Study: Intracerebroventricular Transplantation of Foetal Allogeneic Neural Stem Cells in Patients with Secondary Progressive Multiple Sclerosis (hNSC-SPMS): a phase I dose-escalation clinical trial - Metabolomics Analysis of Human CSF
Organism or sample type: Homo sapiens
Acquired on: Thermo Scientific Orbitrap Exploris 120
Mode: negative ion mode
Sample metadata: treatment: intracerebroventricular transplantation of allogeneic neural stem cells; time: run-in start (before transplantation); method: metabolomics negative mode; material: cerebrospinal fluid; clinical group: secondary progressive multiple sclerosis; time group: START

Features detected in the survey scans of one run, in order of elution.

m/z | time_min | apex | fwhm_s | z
180.0561 | 1.83 | 3.1e5 | 1 | -
163.0252 | 1.83 | 2.2e5 | 1 | -
285.1262 | 1.83 | 1.9e5 | 1 | -
303.1449 | 1.83 | 1.1e5 | 1 | -
157.0690 | 1.83 | 1.0e5 | 4 | -
207.0513 | 1.83 | 8.6e4 | 2 | -
207.1027 | 1.83 | 8.6e4 | 2 | -
223.1005 | 1.83 | 6.7e4 | 2 | -
126.9646 | 1.84 | 5.9e5 | 2 | -
132.8679 | 1.84 | 4.4e5 | 2 | -
185.0819 | 1.84 | 1.2e5 | 3 | -
301.0056 | 1.84 | 9.9e4 | 1 | -
219.0877 | 1.84 | 9.9e4 | 2 | -
177.0949 | 1.84 | 7.3e4 | 3 | -
228.0409 | 1.84 | 9.4e5 | 1 | -
285.1344 | 1.84 | 7.9e5 | 1 | 1
229.0381 | 1.84 | 5.8e5 | 1 | -
103.0401 | 1.84 | 3.6e5 | 22 | -
115.0401 | 1.84 | 1.7e5 | 28 | -
94.9806 | 1.84 | 1.6e5 | 1 | -
321.0683 | 1.84 | 1.5e5 | 5 | -
136.8630 | 1.84 | 1.1e5 | 2 | -
71.0139 | 1.84 | 1.1e5 | 58 | -
209.0819 | 1.84 | 9.8e4 | 2 | -
235.1008 | 1.84 | 9.3e4 | 2 | -
243.1601 | 1.85 | 1.4e6 | 1 | 1
211.0612 | 1.85 | 2.0e5 | 1 | -
175.0796 | 1.85 | 1.9e5 | 3 | -
119.0350 | 1.85 | 1.1e5 | 26 | -
237.0441 | 1.85 | 1.1e5 | 1 | -
209.1116 | 1.85 | 7.2e4 | 5 | -
222.0704 | 1.85 | 6.6e4 | 5 | -
163.0765 | 1.85 | 6.6e4 | 2 | -
225.1245 | 1.85 | 4.9e5 | 1 | -
225.0076 | 1.85 | 3.4e5 | 1 | -
249.1529 | 1.85 | 1.6e5 | 1 | -
255.1602 | 1.85 | 1.4e5 | 1 | -
356.0163 | 1.85 | 1.1e5 | 6 | -
355.0185 | 1.85 | 1.0e5 | 5 | -
155.0826 | 1.85 | 9.2e4 | 2 | -
231.0877 | 1.85 | 9.0e4 | 1 | -
124.0404 | 1.85 | 7.8e4 | 23 | -
222.0667 | 1.85 | 7.8e4 | 6 | -
377.0760 | 1.85 | 7.8e4 | 3 | -
331.1400 | 1.85 | 6.7e4 | 3 | -
201.1133 | 1.86 | 1.5e5 | 1 | -
303.1814 | 1.86 | 1.2e5 | 2 | -
223.1007 | 1.86 | 8.4e4 | 3 | -
185.1183 | 1.86 | 8.8e5 | 1 | 1
117.9287 | 1.86 | 2.9e5 | 6 | -
302.0733 | 1.86 | 2.9e5 | 6 | -
267.1602 | 1.86 | 9.6e4 | 2 | -
177.0953 | 1.86 | 9.3e4 | 1 | -
211.1339 | 1.86 | 8.8e4 | 5 | -
175.0616 | 1.87 | 5.6e5 | 1 | -
377.0217 | 1.87 | 1.7e5 | 4 | -
267.0725 | 1.87 | 1.4e5 | 5 | -
381.0476 | 1.87 | 1.1e5 | 3 | -
357.1556 | 1.87 | 8.1e4 | 2 | -
221.0671 | 1.87 | 8.6e5 | 6 | -
201.1496 | 1.87 | 3.1e5 | 2 | -
300.0435 | 1.87 | 2.8e5 | 4 | -
353.0316 | 1.87 | 2.4e5 | 3 | -
339.0029 | 1.87 | 2.3e5 | 5 | -
278.0507 | 1.87 | 1.5e5 | 6 | -
297.1343 | 1.87 | 1.3e5 | 2 | -
355.0285 | 1.87 | 1.2e5 | 3 | -
143.0714 | 1.87 | 9.7e4 | 32 | -
241.1080 | 1.87 | 9.3e4 | 2 | -
82.9542 | 1.87 | 7.5e4 | 11 | -
445.1380 | 1.87 | 7.5e4 | 3 | -
341.1793 | 1.87 | 7.3e4 | 1 | -
329.1094 | 1.87 | 7.2e4 | 4 | -
291.1449 | 1.87 | 6.6e4 | 2 | -
300.0982 | 1.87 | 7.6e5 | 6 | 1
149.0096 | 1.87 | 4.0e5 | 1 | -
286.0827 | 1.87 | 3.9e5 | 5 | 1
91.0220 | 1.87 | 1.8e5 | 2 | -
324.1793 | 1.87 | 1.8e5 | 1 | -
345.0498 | 1.87 | 1.4e5 | 9 | -
482.2611 | 1.87 | 1.4e5 | 1 | -
147.9589 | 1.87 | 1.3e5 | 77 | -
202.1530 | 1.87 | 8.2e4 | 1 | -
641.0907 | 1.87 | 7.4e4 | 9 | -
257.1758 | 1.87 | 7.1e4 | 5 | -
367.0317 | 1.87 | 6.6e4 | 4 | -
121.0295 | 1.88 | 3.5e5 | 5 | -
315.1369 | 1.88 | 1.8e5 | 1 | -
310.1636 | 1.88 | 1.4e5 | 2 | -
141.0921 | 1.88 | 1.2e5 | 2 | -
338.0602 | 1.88 | 1.2e5 | 6 | -
279.0482 | 1.88 | 1.1e5 | 5 | -
264.1579 | 1.88 | 9.1e4 | 1 | -
208.1092 | 1.88 | 8.7e4 | 13 | -
129.0921 | 1.88 | 8.3e5 | 1 | -
283.1552 | 1.88 | 2.5e5 | 1 | -
278.0550 | 1.88 | 1.3e5 | 6 | -
269.1395 | 1.88 | 9.5e4 | 2 | -
237.1166 | 1.88 | 8.6e4 | 1 | -
211.0959 | 1.88 | 8.4e4 | 2 | -
